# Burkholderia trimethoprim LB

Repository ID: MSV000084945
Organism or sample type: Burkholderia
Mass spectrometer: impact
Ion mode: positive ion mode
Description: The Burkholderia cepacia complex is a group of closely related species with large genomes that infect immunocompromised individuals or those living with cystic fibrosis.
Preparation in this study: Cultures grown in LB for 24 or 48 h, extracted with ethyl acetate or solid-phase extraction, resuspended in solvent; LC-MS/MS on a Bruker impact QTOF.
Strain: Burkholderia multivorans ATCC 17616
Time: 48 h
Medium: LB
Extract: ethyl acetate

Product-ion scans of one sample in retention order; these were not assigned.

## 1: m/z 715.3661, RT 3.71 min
295.0958 | 1000; 313.1065 | 936
505.2324 | 633; 331.1174 | 386
523.2435 | 188; 506.2363 | 173
296.0986 | 139; 314.1093 | 135
249.0908 | 69; 332.1211 | 64
524.2456 | 56; 267.1013 | 54
285.1113 | 52; 84.9587 | 50

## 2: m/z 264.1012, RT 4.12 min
264.1035 | 1000; 219.0898 | 161
91.0535 | 135; 120.0801 | 125
160.0511 | 115; 70.0648 | 86
98.0594 | 80

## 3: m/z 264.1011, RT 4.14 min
264.1032 | 1000; 219.0906 | 205
199.0623 | 170; 160.0509 | 132
120.0810 | 129; 262.0956 | 109
142.0416 | 99; 169.0577 | 72

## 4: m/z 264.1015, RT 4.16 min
219.0915 | 1000; 91.0540 | 520
120.0809 | 502; 160.0525 | 435
199.0626 | 384; 151.0461 | 344
169.0565 | 344; 138.0557 | 336
142.0405 | 318

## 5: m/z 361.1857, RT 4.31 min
361.1867 | 1000; 331.1402 | 118
345.1571 | 115; 230.1152 | 71
291.1459 | 54; 229.1539 | 52
261.0966 | 49; 123.0661 | 49

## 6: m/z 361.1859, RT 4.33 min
361.1869 | 1000; 345.1552 | 119
331.1397 | 110; 230.1162 | 102
291.1459 | 74; 123.0665 | 45
315.1429 | 39; 70.0637 | 38

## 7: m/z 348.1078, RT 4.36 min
348.1093 | 1000; 139.0837 | 733
196.0939 | 273; 96.0535 | 156

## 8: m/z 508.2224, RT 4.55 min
267.1098 | 1000; 264.1014 | 439
268.1123 | 47

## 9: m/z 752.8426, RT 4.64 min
264.1011 | 1000; 386.1611 | 145
508.2213 | 144; 508.7221 | 84
386.6634 | 66; 265.1040 | 60

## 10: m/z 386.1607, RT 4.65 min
264.1012 | 1000; 283.0750 | 150
301.0852 | 144; 245.1277 | 88
120.0803 | 69; 265.1034 | 61
319.0963 | 54; 70.0642 | 47

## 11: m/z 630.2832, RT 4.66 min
264.1016 | 1000; 386.1617 | 247
386.6639 | 124; 265.1042 | 66

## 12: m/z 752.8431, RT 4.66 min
264.1013 | 1000; 508.2222 | 131
386.1619 | 117; 386.6628 | 75
508.7228 | 69; 265.1042 | 66

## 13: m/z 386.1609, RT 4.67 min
264.1015 | 1000; 283.0745 | 243
301.0864 | 141; 245.1273 | 125
120.0801 | 105; 265.1050 | 92
319.0983 | 62; 217.1321 | 56
201.1391 | 44; 228.0815 | 41

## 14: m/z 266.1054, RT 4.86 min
182.0493 | 1000; 266.1071 | 805
134.0456 | 255; 248.0965 | 131
165.0235 | 106; 183.0526 | 70

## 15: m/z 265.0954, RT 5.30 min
265.0973 | 1000; 206.0836 | 526
247.0861 | 205; 207.0901 | 181
219.0918 | 134; 167.0600 | 105
248.0918 | 53; 235.0865 | 46
185.0724 | 37; 220.0951 | 35

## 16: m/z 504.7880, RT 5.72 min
230.1128 | 1000; 70.0639 | 303
226.1178 | 199; 231.1160 | 104
213.0859 | 95; 339.2034 | 76
101.0700 | 66; 72.0796 | 65
468.2454 | 65; 197.1284 | 65
504.7866 | 55; 325.1852 | 51
198.1245 | 49; 133.0599 | 46

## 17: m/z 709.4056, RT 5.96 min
215.1388 | 1000; 709.4062 | 333
566.3290 | 324; 216.1418 | 140
453.2466 | 139; 70.0640 | 138
567.3331 | 89; 316.1879 | 86
340.1617 | 58; 230.1125 | 53
391.2353 | 50

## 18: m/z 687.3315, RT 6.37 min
229.1543 | 1000; 687.3321 | 686
440.2499 | 251; 217.0820 | 209
70.0640 | 207; 212.1032 | 195
230.1571 | 150; 288.1182 | 131
534.2168 | 72; 441.2541 | 68
309.1461 | 60; 343.2003 | 60
167.0808 | 59; 185.0921 | 49
183.1484 | 48

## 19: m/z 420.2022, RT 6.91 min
303.1456 | 1000; 291.1461 | 559
420.2043 | 187; 130.0645 | 166
304.1495 | 128; 292.1483 | 111
275.1127 | 103; 273.0995 | 100
261.0990 | 82; 245.1050 | 68
123.0662 | 64; 230.1159 | 60
135.0662 | 54

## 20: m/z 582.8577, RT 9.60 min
395.2339 | 1000; 582.8599 | 694
395.7352 | 492; 404.2389 | 476
404.7397 | 267; 396.2379 | 123
405.2446 | 89; 376.2597 | 61

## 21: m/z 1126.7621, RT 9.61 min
376.2598 | 1000; 751.5128 | 246
377.2624 | 223; 752.5147 | 96

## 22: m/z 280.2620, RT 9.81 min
84.0800 | 1000; 280.2644 | 475
85.0831 | 50

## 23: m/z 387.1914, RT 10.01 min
175.0149 | 1000; 331.1304 | 709
387.1928 | 516; 332.1325 | 126
83.0488 | 87; 275.0670 | 70
176.0183 | 66; 227.0468 | 62
231.0780 | 59; 147.1174 | 53
71.0477 | 44; 101.0594 | 43

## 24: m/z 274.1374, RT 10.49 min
226.2521 | 1000; 272.2578 | 290
227.2557 | 255

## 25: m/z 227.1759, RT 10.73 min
150.0540 | 1000; 95.0850 | 87
151.0572 | 86; 81.0694 | 50

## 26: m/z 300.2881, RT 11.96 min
254.2841 | 1000; 300.2882 | 429
255.2862 | 212; 97.1005 | 57
83.0843 | 46

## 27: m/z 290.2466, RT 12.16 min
290.2470 | 1000; 272.2365 | 273
273.2391 | 65

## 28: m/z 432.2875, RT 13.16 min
432.2900 | 1000; 134.0599 | 747
106.0642 | 328; 150.0540 | 223
159.1170 | 87; 174.0911 | 80
146.0959 | 79; 123.0798 | 76
145.1000 | 75; 414.2784 | 61
105.0686 | 60; 107.0849 | 56
160.1120 | 55; 175.1112 | 53
93.0681 | 48; 188.1064 | 46
148.0762 | 45; 135.0629 | 44
147.1162 | 39; 109.0644 | 39
119.0849 | 39; 158.0972 | 38

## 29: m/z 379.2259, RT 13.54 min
379.2280 | 1000; 86.0960 | 39

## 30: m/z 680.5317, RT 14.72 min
353.2657 | 1000; 350.2573 | 378
515.3957 | 173; 350.7595 | 162
354.2692 | 155; 515.8975 | 118
231.1426 | 69

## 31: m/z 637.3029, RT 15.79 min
637.3061 | 1000; 337.0239 | 883
393.0865 | 667; 581.2438 | 340
525.1811 | 254; 147.1165 | 226
239.0465 | 132; 469.1180 | 119
582.2474 | 108; 394.0897 | 105
338.0279 | 104; 526.1857 | 72
83.0484 | 57; 295.1101 | 49
163.0154 | 43

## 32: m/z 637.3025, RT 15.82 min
637.3060 | 1000; 337.0239 | 770
393.0867 | 623; 581.2437 | 339
525.1811 | 260; 147.1165 | 188
239.0466 | 116; 469.1180 | 112
582.2469 | 112; 394.0901 | 99
338.0273 | 93; 526.1848 | 67
83.0483 | 45; 295.1097 | 44
163.0152 | 40

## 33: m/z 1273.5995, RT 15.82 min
637.3064 | 1000; 1273.6055 | 447
638.3099 | 330; 581.2433 | 148
639.3127 | 68; 582.2477 | 43

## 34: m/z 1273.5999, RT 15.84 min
637.3058 | 1000; 1273.6044 | 442
638.3087 | 335; 581.2430 | 145
639.3129 | 64; 582.2469 | 48

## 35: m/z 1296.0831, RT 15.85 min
659.2867 | 1000; 660.2914 | 357
1296.0867 | 305; 977.9368 | 152
977.4360 | 139; 978.4386 | 93
637.3077 | 80; 1293.5992 | 77
661.2940 | 68; 1294.0948 | 50
1293.0916 | 48; 638.3095 | 41

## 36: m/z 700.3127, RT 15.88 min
659.2866 | 1000; 660.2905 | 391
563.5033 | 137; 661.2946 | 62

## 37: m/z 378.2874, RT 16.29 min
378.2892 | 1000; 131.0013 | 427
323.2260 | 396; 341.2371 | 265
112.0276 | 233; 341.3065 | 218
267.2682 | 179; 95.0854 | 156
223.0488 | 148; 359.2497 | 118
112.9901 | 77

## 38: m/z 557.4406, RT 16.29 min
378.2882 | 1000; 245.1588 | 891
557.4433 | 725; 378.7895 | 455
112.0277 | 367; 223.0477 | 312
323.2271 | 243; 415.2727 | 215
341.2370 | 198; 131.0008 | 128
85.0996 | 117; 379.2918 | 100
254.1634 | 95; 359.2453 | 65
109.1001 | 64; 341.3065 | 62
217.1465 | 59; 199.1347 | 50
397.2623 | 48; 71.0847 | 42

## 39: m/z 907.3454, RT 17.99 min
907.3487 | 1000; 119.0854 | 18

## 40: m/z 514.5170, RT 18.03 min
514.5192 | 1000; 478.4981 | 135
95.0856 | 114; 496.5089 | 107
109.1006 | 77; 81.0687 | 75
97.1005 | 69; 460.4872 | 61
83.0847 | 54; 479.5031 | 44
448.4882 | 36

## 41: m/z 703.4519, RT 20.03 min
703.4557 | 1000; 119.0848 | 26

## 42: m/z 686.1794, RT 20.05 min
223.0637 | 1000; 355.0701 | 847
281.0511 | 790; 371.1021 | 717
299.0623 | 609; 207.0321 | 432
686.1832 | 371; 225.0436 | 363
73.0460 | 313; 266.9998 | 313
297.0826 | 251; 224.0638 | 208
356.0716 | 200; 372.1038 | 196
285.0112 | 194; 282.0527 | 171
429.0894 | 135; 341.0176 | 133
300.0634 | 122; 357.0659 | 100
373.0857 | 99; 359.0301 | 99

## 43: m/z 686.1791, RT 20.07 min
223.0636 | 1000; 281.0512 | 772
355.0706 | 691; 299.0624 | 543
371.1006 | 539; 207.0316 | 466
225.0435 | 436; 73.0459 | 398
686.1822 | 368; 266.9995 | 258
285.0096 | 247; 297.0835 | 233
372.1012 | 192; 224.0638 | 186
356.0722 | 185; 137.0682 | 179
282.0505 | 177; 341.0175 | 167
359.0271 | 154; 373.0966 | 150
300.0623 | 116; 357.0675 | 113

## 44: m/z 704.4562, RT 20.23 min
704.4584 | 1000; 419.1819 | 35
119.0859 | 31; 263.1273 | 25

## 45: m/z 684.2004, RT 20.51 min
73.0458 | 1000; 341.0180 | 879
684.2036 | 874; 221.0842 | 830
147.0653 | 732; 359.0282 | 597
429.0887 | 467; 207.0319 | 467
355.0699 | 440; 149.0441 | 428
281.0512 | 379; 225.0434 | 364
266.9998 | 304; 342.0185 | 279
239.0953 | 270; 285.0103 | 253
430.0902 | 244; 299.0621 | 206
360.0284 | 180; 222.0844 | 152
356.0706 | 145; 400.9846 | 123

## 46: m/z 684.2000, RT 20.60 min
341.0179 | 1000; 684.2023 | 900
73.0458 | 759; 221.0841 | 739
147.0650 | 584; 429.0886 | 579
355.0698 | 460; 359.0284 | 449
207.0319 | 433; 266.9991 | 379
281.0509 | 354; 149.0444 | 339
342.0185 | 290; 225.0428 | 273
430.0891 | 230; 239.0949 | 224
285.0096 | 179; 343.0153 | 156
299.0620 | 149; 400.9846 | 147
356.0700 | 145; 222.0849 | 144

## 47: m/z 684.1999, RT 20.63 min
341.0183 | 1000; 684.2036 | 808
73.0459 | 736; 221.0843 | 718
147.0652 | 591; 429.0889 | 522
359.0288 | 454; 355.0701 | 452
207.0323 | 431; 266.9992 | 382
281.0511 | 355; 149.0446 | 317
342.0186 | 287; 225.0430 | 283
239.0948 | 209; 430.0896 | 202
285.0099 | 176; 400.9857 | 154
343.0158 | 146; 222.0852 | 146
299.0625 | 143; 356.0710 | 132

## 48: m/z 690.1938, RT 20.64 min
688.2010 | 1000; 73.0458 | 458
137.0676 | 279; 343.0149 | 278
432.0877 | 251; 223.0831 | 237
431.0878 | 236; 149.0440 | 222
433.0862 | 218; 690.1942 | 199
361.0277 | 195; 147.0654 | 179
221.0842 | 179; 357.0693 | 177
149.0623 | 162; 345.0141 | 157
344.0166 | 156; 207.0322 | 145
227.0398 | 141; 225.0433 | 136
222.0849 | 131; 362.0251 | 129

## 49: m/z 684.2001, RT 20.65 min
341.0179 | 1000; 684.2034 | 833
221.0842 | 724; 73.0459 | 707
147.0651 | 560; 429.0884 | 546
355.0699 | 452; 359.0286 | 422
207.0322 | 405; 266.9988 | 368
281.0510 | 353; 149.0445 | 296
342.0186 | 295; 225.0430 | 258
430.0892 | 212; 239.0948 | 197
285.0098 | 185; 299.0616 | 152
400.9851 | 152; 343.0158 | 145
222.0850 | 145; 356.0706 | 142

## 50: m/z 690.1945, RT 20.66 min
688.1982 | 1000; 73.0456 | 451
343.0173 | 268; 147.0650 | 260
432.0876 | 237; 431.0851 | 236
433.0861 | 227; 137.0679 | 226
223.0809 | 217; 361.0275 | 214
344.0173 | 203; 221.0838 | 202
690.1959 | 198; 357.0678 | 181
149.0617 | 177; 149.0450 | 156
207.0326 | 152; 222.0845 | 150
75.0428 | 145; 345.0137 | 144
687.2014 | 141; 74.0463 | 127

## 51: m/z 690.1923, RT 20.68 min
688.2007 | 1000; 73.0459 | 517
343.0168 | 340; 223.0821 | 285
137.0687 | 277; 361.0277 | 256
431.0862 | 253; 344.0156 | 249
147.0651 | 247; 432.0877 | 242
149.0625 | 235; 221.0840 | 228
433.0891 | 220; 357.0682 | 202
149.0454 | 194; 222.0846 | 179
209.0313 | 170; 148.0664 | 160
75.0429 | 149; 227.0400 | 144
345.0155 | 143; 359.0667 | 143

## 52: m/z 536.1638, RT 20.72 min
281.0510 | 1000; 299.0621 | 629
147.0654 | 561; 149.0443 | 343
73.0460 | 294; 503.1071 | 249
282.0523 | 229; 519.1396 | 173
536.1665 | 170; 326.9664 | 158
300.0642 | 137; 221.0841 | 125
504.1084 | 124; 415.0379 | 109
225.0438 | 99; 283.0484 | 99
344.9773 | 85; 167.0553 | 77
207.0321 | 74; 520.1385 | 73
505.1078 | 65; 341.0201 | 59

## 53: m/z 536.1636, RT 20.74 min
281.0508 | 1000; 299.0618 | 534
147.0649 | 509; 149.0442 | 333
73.0455 | 295; 503.1067 | 241
282.0518 | 226; 326.9655 | 153
519.1385 | 146; 536.1651 | 139
300.0620 | 139; 221.0843 | 134
283.0489 | 113; 504.1085 | 102
344.9758 | 94; 415.0360 | 89
207.0317 | 77; 148.0660 | 71
520.1403 | 70; 225.0427 | 67
341.0175 | 66; 223.0636 | 62

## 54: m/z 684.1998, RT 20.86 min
73.0458 | 1000; 684.2020 | 991
341.0180 | 970; 221.0839 | 856
147.0650 | 679; 359.0287 | 609
429.0890 | 586; 355.0695 | 473
207.0315 | 455; 149.0441 | 427
281.0512 | 394; 266.9991 | 387
225.0426 | 378; 239.0946 | 281
342.0184 | 279; 285.0093 | 231
299.0620 | 211; 430.0899 | 190
360.0283 | 168; 223.0638 | 159
343.0146 | 155; 222.0851 | 147

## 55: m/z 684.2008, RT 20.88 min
73.0457 | 1000; 684.2022 | 945
341.0181 | 944; 221.0843 | 818
147.0652 | 693; 359.0285 | 585
429.0885 | 561; 355.0698 | 502
207.0317 | 458; 149.0443 | 432
281.0512 | 399; 225.0429 | 390
266.9989 | 384; 239.0949 | 345
342.0184 | 294; 285.0095 | 251
430.0892 | 230; 299.0613 | 181
343.0164 | 167; 360.0295 | 165
400.9850 | 155; 222.0846 | 151

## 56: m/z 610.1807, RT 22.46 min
355.0690 | 1000; 73.0455 | 845
610.1814 | 704; 221.0834 | 647
266.9981 | 591; 281.0498 | 500
147.0646 | 469; 285.0089 | 366
149.0441 | 356; 356.0692 | 336
239.0950 | 279; 299.0609 | 277
357.0665 | 154; 400.9848 | 135
222.0847 | 130; 267.9985 | 122
282.0507 | 115; 286.0096 | 92
326.9656 | 81; 268.9958 | 79
300.0600 | 75; 344.9749 | 68

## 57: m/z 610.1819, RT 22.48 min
355.0688 | 1000; 73.0456 | 736
610.1824 | 673; 221.0836 | 662
266.9980 | 562; 281.0503 | 510
147.0647 | 433; 285.0091 | 329
356.0698 | 328; 149.0441 | 286
299.0608 | 242; 239.0940 | 210
400.9840 | 181; 357.0675 | 148
267.9983 | 148; 222.0846 | 128
282.0510 | 124; 326.9647 | 94
286.0093 | 80; 268.9944 | 76
300.0620 | 73; 401.9847 | 61

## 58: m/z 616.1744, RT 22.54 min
614.1794 | 1000; 357.0677 | 641
73.0457 | 542; 358.0669 | 520
359.0656 | 502; 223.0810 | 346
283.0488 | 285; 268.9964 | 259
221.0837 | 229; 356.0694 | 216
616.1796 | 205; 287.0084 | 200
149.0614 | 189; 149.0449 | 188
301.0596 | 181; 75.0428 | 163
147.0652 | 162; 269.9987 | 154
241.0927 | 150; 74.0468 | 148
222.0856 | 144; 224.0824 | 135

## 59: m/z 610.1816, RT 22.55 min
355.0686 | 1000; 610.1826 | 710
221.0836 | 583; 266.9983 | 565
73.0456 | 521; 281.0502 | 503
147.0646 | 364; 356.0692 | 314
285.0088 | 242; 400.9838 | 201
149.0440 | 188; 299.0608 | 176
357.0670 | 150; 239.0939 | 146
267.9988 | 131; 282.0512 | 121
222.0845 | 112; 326.9651 | 91
401.9839 | 64; 268.9958 | 62
207.0317 | 61; 283.0478 | 56

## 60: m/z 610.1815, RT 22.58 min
355.0688 | 1000; 610.1829 | 724
266.9983 | 570; 221.0835 | 569
73.0456 | 529; 281.0502 | 500
147.0648 | 366; 356.0697 | 325
285.0090 | 238; 400.9838 | 205
149.0440 | 202; 299.0607 | 178
357.0670 | 153; 239.0941 | 144
267.9987 | 126; 282.0509 | 122
222.0843 | 116; 326.9650 | 93
401.9842 | 70; 268.9958 | 63
283.0475 | 55; 207.0314 | 53

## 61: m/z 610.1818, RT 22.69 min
355.0687 | 1000; 73.0456 | 703
610.1822 | 646; 221.0832 | 637
266.9981 | 566; 281.0501 | 504
147.0646 | 429; 285.0085 | 354
356.0697 | 326; 149.0440 | 258
299.0609 | 240; 239.0941 | 209
400.9837 | 171; 357.0674 | 149
222.0845 | 127; 282.0509 | 126
267.9990 | 124; 326.9644 | 96
286.0089 | 83; 401.9847 | 72
268.9958 | 72; 300.0609 | 70

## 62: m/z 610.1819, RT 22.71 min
355.0691 | 1000; 73.0456 | 773
221.0834 | 665; 610.1828 | 635
266.9982 | 578; 281.0506 | 483
147.0648 | 423; 285.0092 | 338
356.0692 | 311; 149.0441 | 299
299.0609 | 291; 239.0944 | 224
400.9839 | 170; 357.0673 | 154
267.9987 | 133; 282.0511 | 118
222.0838 | 105; 326.9651 | 87
286.0099 | 82; 207.0323 | 73
268.9949 | 72; 300.0616 | 67

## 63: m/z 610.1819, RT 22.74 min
355.0697 | 1000; 73.0457 | 789
221.0841 | 665; 610.1844 | 663
266.9989 | 597; 281.0505 | 488
147.0649 | 483; 285.0093 | 349
149.0439 | 329; 239.0947 | 292
356.0706 | 274; 299.0612 | 249
400.9846 | 168; 357.0670 | 146
222.0844 | 127; 282.0512 | 108
267.9995 | 103; 326.9657 | 88
286.0108 | 83; 300.0617 | 75
418.9952 | 70; 268.9975 | 68

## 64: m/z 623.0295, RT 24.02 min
623.0327 | 1000; 540.0078 | 722
475.9940 | 445; 393.9710 | 426
477.9897 | 334
